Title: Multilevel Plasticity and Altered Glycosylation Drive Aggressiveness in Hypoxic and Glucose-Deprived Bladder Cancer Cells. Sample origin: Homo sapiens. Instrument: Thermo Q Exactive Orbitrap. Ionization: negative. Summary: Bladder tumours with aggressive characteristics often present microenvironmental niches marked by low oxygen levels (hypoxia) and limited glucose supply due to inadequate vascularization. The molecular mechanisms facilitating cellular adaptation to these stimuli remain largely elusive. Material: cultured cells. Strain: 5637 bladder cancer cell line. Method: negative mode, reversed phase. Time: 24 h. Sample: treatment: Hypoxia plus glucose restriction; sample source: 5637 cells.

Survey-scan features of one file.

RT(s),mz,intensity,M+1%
89,335.0621,2.3e5,-
89,216.9445,2.1e5,-
89,305.0483,2.0e5,-
89,204.9936,2.0e5,-
89,206.9153,1.7e5,-
89,413.0053,1.6e5,-
89,254.9766,7.0e4,-
90,362.8759,5.5e4,-
92,179.9025,3.0e5,-
92,247.9242,8.1e4,-
92,195.8882,7.2e4,-
93,161.0451,2.6e5,-
93,275.8806,2.2e5,-
93,178.9043,1.2e5,-
93,184.9342,1.2e5,-
93,277.8777,9.7e4,-
94,224.9212,3.0e5,-
94,232.8591,2.3e5,-
94,205.9358,2.2e5,-
94,214.8923,2.1e5,-
94,231.8716,2.0e5,-
94,264.8827,1.6e5,-
94,308.7705,1.6e5,-
94,359.8722,9.8e4,-
94,218.9312,8.0e4,-
94,325.8634,7.6e4,-
96,208.9171,2.1e5,-
96,278.8541,1.7e5,-
96,306.7735,1.6e5,-
96,160.8295,1.4e5,-
96,168.8753,1.3e5,-
96,162.8263,1.3e5,-
96,189.8447,1.2e5,-
96,198.9364,1.0e5,-
96,96.9628,9.2e4,-
96,316.8248,8.2e4,-
96,315.8053,7.4e4,-
96,302.8268,6.9e4,-
96,310.9319,5.8e4,-
97,161.9253,2.4e5,-
97,318.7993,1.0e5,-
97,96.9739,8.1e4,-
97,205.8563,6.4e4,-
97,440.8171,6.1e4,-
97,207.8536,5.8e4,-
98,226.9278,3.4e5,-
98,152.9041,1.5e5,-
98,160.8530,1.4e5,-
98,299.8252,1.3e5,-
98,162.8501,1.3e5,-
98,375.8449,1.2e5,-
98,135.9457,1.1e5,-
98,150.9925,1.1e5,-
98,263.8900,1.0e5,-
98,190.9428,9.4e4,-
98,146.9478,7.9e4,-
98,290.8042,7.8e4,-
98,112.9914,6.8e4,-
98,313.8227,6.5e4,-
98,185.9393,6.2e4,-
100,225.0020,3.7e5,-
100,252.9973,1.4e5,-
100,180.9126,1.4e5,-
100,235.9453,1.1e5,-
100,378.8465,8.7e4,-
100,262.9220,8.5e4,-
100,190.9125,8.3e4,-
100,264.8738,7.8e4,-
100,128.9588,7.2e4,-
100,357.8401,6.8e4,-
100,296.8312,6.7e4,-
100,427.7861,6.3e4,-
101,267.9113,2.3e5,-
101,174.9420,1.3e5,-
101,295.9063,1.2e5,-
101,174.8288,1.0e5,-
101,242.9174,9.7e4,-
101,299.8832,7.9e4,-
101,332.7964,7.5e4,-
101,341.8669,5.6e4,-
102,174.9685,1.5e5,-
102,178.9664,1.4e5,-
102,187.8509,1.1e5,-
102,242.8764,1.0e5,-
102,171.0199,7.9e4,-
102,268.8748,6.2e4,-
102,171.9041,5.8e4,-
104,261.0559,4.2e5,-
104,131.0342,2.9e5,-
104,178.9631,2.7e5,-
104,178.9908,2.5e5,-
104,187.8455,2.0e5,-
104,218.9705,1.9e5,-
104,189.8417,1.2e5,-
104,150.9711,1.1e5,-
104,129.0186,1.1e5,-
104,214.8613,9.1e4,-
104,145.9302,8.5e4,-
104,169.0866,6.6e4,-
105,299.9741,5.6e5,-
105,178.9691,1.3e5,-
105,238.8588,1.2e5,-
105,134.9138,8.3e4,-
105,189.8491,6.6e4,-
105,329.8457,5.2e4,-
106,285.9095,1.6e5,-
106,150.9745,6.5e4,-
106,164.9341,6.4e4,-
109,306.8601,1.6e5,-
109,317.8230,7.6e4,-
109,317.8025,5.2e4,-
110,226.9185,2.0e5,-
110,437.8150,1.1e5,-
110,440.8164,7.1e4,-
110,205.9158,7.1e4,-
112,237.9082,8.1e4,-
112,260.9712,7.1e4,-
112,270.9131,6.1e4,-
113,291.8847,4.2e5,-
113,326.8529,1.8e5,-
113,243.9184,7.9e4,-
113,308.8746,6.5e4,-
113,216.8852,5.3e4,-
113,214.8693,5.2e4,-
114,290.8624,9.4e4,-
114,257.9137,8.7e4,-
114,369.8620,7.8e4,-
114,326.8435,6.8e4,-
114,294.8802,6.5e4,-
114,405.8652,6.0e4,-
114,312.9137,5.8e4,-
115,196.8849,4.3e5,-
115,305.8617,1.3e5,-
115,256.8941,1.0e5,-
115,311.8342,8.9e4,-
115,308.8994,8.6e4,-
115,268.9196,7.4e4,-
115,272.8837,7.3e4,-
115,196.9211,7.3e4,-
115,242.9083,6.5e4,-
117,211.9083,1.4e5,-
117,372.9027,9.8e4,-
117,330.8083,8.9e4,-
117,174.9633,7.4e4,-
117,354.8684,6.1e4,-
117,323.8593,5.4e4,-
118,134.0465,5.3e5,-
118,226.8623,9.4e4,-
118,240.8560,8.6e4,-
119,332.0601,5.9e5,-
119,326.9049,1.2e5,-
119,113.9881,8.4e4,-
119,208.0982,7.9e4,-
121,312.0142,5.4e5,-
121,134.9872,4.6e5,-
121,106.9921,3.8e5,-
121,344.9818,3.5e5,-
121,319.9599,3.0e5,-
121,117.0549,1.8e5,-
121,162.9823,9.4e4,-
121,187.0609,8.8e4,-
122,246.9658,2.5e5,-
123,172.1420,6.8e4,-
125,279.8624,1.3e5,-
125,357.8392,6.2e4,-
126,129.0550,5.7e5,-
129,289.8864,1.1e5,-
129,174.9633,8.7e4,-
130,275.9069,2.9e5,-
130,214.8915,1.5e5,-
130,243.9182,7.9e4,-
130,375.8448,7.9e4,-
130,152.8944,7.3e4,-
130,299.8832,7.1e4,-
130,441.7919,6.6e4,-
130,134.8744,6.5e4,-
130,359.8720,6.1e4,-
131,369.8617,7.4e4,-
131,296.8406,5.8e4,-
131,213.8753,5.7e4,-
131,182.9667,5.5e4,-
132,190.0542,4.7e5,-
132,178.9696,1.1e5,-
132,424.7846,6.5e4,-
134,214.8914,1.5e5,-
134,164.9340,6.7e4,-
134,216.8891,6.4e4,-
134,320.9028,6.1e4,-
134,324.7919,5.7e4,-
135,87.9243,2.0e5,-
135,156.9389,1.2e5,-
135,316.8254,8.2e4,-
136,201.0769,1.2e5,-
136,174.9629,8.8e4,-
136,171.0198,8.0e4,-
136,216.8852,6.3e4,-
136,168.9313,5.5e4,-
138,274.9870,6.7e4,-
139,257.9134,7.6e4,-
139,174.9496,5.8e4,-
140,289.0729,4.2e5,-
140,103.0391,1.5e5,-
140,243.0337,1.0e5,-
140,367.8360,7.6e4,-
140,341.8481,6.8e4,-
140,305.9105,6.8e4,-
140,262.9219,6.5e4,-
140,214.8694,6.4e4,-
140,150.9761,5.5e4,-
142,113.9881,6.4e4,-
142,176.9691,5.6e4,-
143,145.0864,2.2e5,-
143,324.8472,1.7e5,-
144,178.0507,3.4e5,-
144,203.0926,1.4e5,-
144,101.9239,8.5e4,-
144,139.9774,6.9e4,-
144,129.0186,6.7e4,-
144,165.9395,6.2e4,-
144,392.8479,6.1e4,-
144,311.8712,6.1e4,-
144,372.9894,5.9e4,-
146,296.9485,1.1e5,-
146,157.0501,1.0e5,-
146,212.9583,7.8e4,-
146,333.7928,5.8e4,-
146,289.0025,5.7e4,-
147,268.9194,1.2e5,-
147,232.9151,1.0e5,-
147,248.9125,6.5e4,-
147,189.8431,5.5e4,-
148,178.9636,1.8e5,-
148,214.8620,9.9e4,-
148,150.9718,8.1e4,-
148,464.8234,6.2e4,-
148,144.9087,6.2e4,-
148,316.8703,5.2e4,-
150,200.9653,4.2e5,-
150,207.9762,8.1e4,-
150,257.9546,7.8e4,-
150,316.8154,7.0e4,-
150,240.8301,6.1e4,-
150,75.0076,6.0e4,-
151,268.8749,8.8e4,-
152,143.0708,4.0e5,-
152,236.0444,1.3e5,-
152,174.9671,1.2e5,-
152,205.9159,8.3e4,-
152,192.9496,7.0e4,-
152,313.0797,6.5e4,-
152,336.8937,6.3e4,-
154,274.8912,6.6e4,-
155,185.0819,2.1e5,-
155,84.9896,1.4e5,-
155,122.0321,1.1e5,-
155,215.0927,1.0e5,-
155,297.9318,7.8e4,-
156,354.9771,4.1e5,-
156,258.9167,4.1e5,-
156,339.0045,2.6e5,-
156,343.0264,2.5e5,-
156,315.0315,2.2e5,-
156,277.0338,1.6e5,-
156,174.9683,1.5e5,-
156,361.9387,1.4e5,-
156,161.9329,7.2e4,-
156,138.8595,7.1e4,-
157,213.9641,1.2e5,-
157,152.9865,1.1e5,-
157,252.9039,6.2e4,-
159,192.0666,2.5e5,-
159,178.9854,1.1e5,-
159,242.8764,1.1e5,-
159,229.9644,9.9e4,-
159,205.1083,9.3e4,-
159,216.8852,7.4e4,-
159,178.9236,7.2e4,-
159,320.9344,6.4e4,-
160,253.0760,2.8e5,-
160,178.9712,1.3e5,-
160,518.8336,8.2e4,-
160,230.9966,7.7e4,-
160,187.8538,7.7e4,-
163,273.0078,2.5e5,-
163,257.0351,1.7e5,-
163,199.0975,1.1e5,-
163,120.8980,8.7e4,-
163,369.8734,8.2e4,-
163,101.9240,7.6e4,-
163,222.8637,6.8e4,-
163,182.9668,6.2e4,-
163,150.9887,5.4e4,-
164,441.1895,3.3e5,-
164,167.0380,9.9e4,-
164,150.9928,8.3e4,-
164,299.8362,7.6e4,-
165,259.0284,1.9e5,-
165,135.0444,1.7e5,-
165,178.9679,1.4e5,-
165,222.8506,8.7e4,-
165,146.0242,7.8e4,-
167,179.0346,1.7e5,-
167,217.1085,1.5e5,-
167,538.7490,7.2e4,-
167,305.9104,6.7e4,-
167,222.8996,6.7e4,-
167,124.8850,6.4e4,-
167,307.9381,6.0e4,-
168,211.0978,2.5e5,-
168,194.9897,1.3e5,-
168,191.9235,8.1e4,-
168,240.9239,7.0e4,-
168,162.9825,7.0e4,-
168,154.9593,6.2e4,-
168,190.9194,5.9e4,-
169,168.0299,1.1e5,-
169,149.0238,8.4e4,-
169,324.8802,8.1e4,-
171,178.9856,1.1e5,-
171,175.0973,9.0e4,-
171,134.8744,8.4e4,-
171,115.9199,7.8e4,-
171,360.8416,7.7e4,-
172,212.9583,6.7e4,-
173,307.1133,3.1e5,-
173,127.0757,2.1e5,-
173,168.9889,7.5e4,-
173,369.8620,6.4e4,-
173,75.0076,6.1e4,-
175,165.0553,2.7e5,-
175,270.9921,1.0e5,-
176,296.8312,8.2e4,-
176,418.8960,6.8e4,-
177,163.0397,7.8e4,-
177,372.9895,7.0e4,-
177,134.0465,7.0e4,-
177,189.8435,6.9e4,-
177,252.9040,6.3e4,-
177,412.8391,6.1e4,-
178,278.9031,3.7e5,-
178,231.9321,3.0e5,-
178,210.9623,2.8e5,-
178,145.0864,2.8e5,-
178,305.9185,7.0e4,-
178,316.8704,6.3e4,-
180,270.9130,6.2e4,-
181,423.1789,4.9e5,-
181,238.9575,1.5e5,-
181,215.0099,1.4e5,-
181,326.9046,7.4e4,-
181,449.8488,7.2e4,-
181,362.8757,6.5e4,-
181,264.8822,6.2e4,-
182,329.8455,8.8e4,-
182,218.9315,8.3e4,-
182,139.9775,7.8e4,-
182,333.7927,6.9e4,-
182,129.0185,6.1e4,-
184,303.0183,1.1e5,-
184,192.9496,5.8e4,-
185,396.8390,1.4e5,-
185,178.9849,1.1e5,-
185,118.0038,8.7e4,-
185,165.9395,6.7e4,-
186,189.1131,1.8e5,-
186,189.8650,1.2e5,-
186,222.8996,7.7e4,-
186,308.9354,7.3e4,-
188,154.0868,3.7e5,-
188,229.9594,2.7e5,-
188,235.9609,1.2e5,-
188,274.0400,8.2e4,-
188,290.8043,8.1e4,-
188,313.0796,8.1e4,-
188,283.8762,7.4e4,-
188,324.7918,7.2e4,-
188,307.9380,7.2e4,-
189,271.0510,3.5e5,-
189,209.0795,2.0e5,-
189,368.8443,1.3e5,-
189,305.9104,8.0e4,-
189,257.9548,7.7e4,-
189,101.9239,7.0e4,-
189,207.9761,6.8e4,-
189,113.9880,6.5e4,-
189,178.9201,6.1e4,-
190,287.0233,5.6e5,-
190,281.0108,2.8e5,-
190,267.8988,2.4e5,-
190,275.0727,1.9e5,-
190,137.0237,1.6e5,-
190,125.0964,1.4e5,-
190,219.0512,1.1e5,-
190,378.8465,9.6e4,-
190,253.0157,9.0e4,-
190,315.8054,8.5e4,-
190,152.8944,6.8e4,-
192,168.9313,8.8e4,-
193,253.0759,1.3e5,-
193,214.8911,1.3e5,-
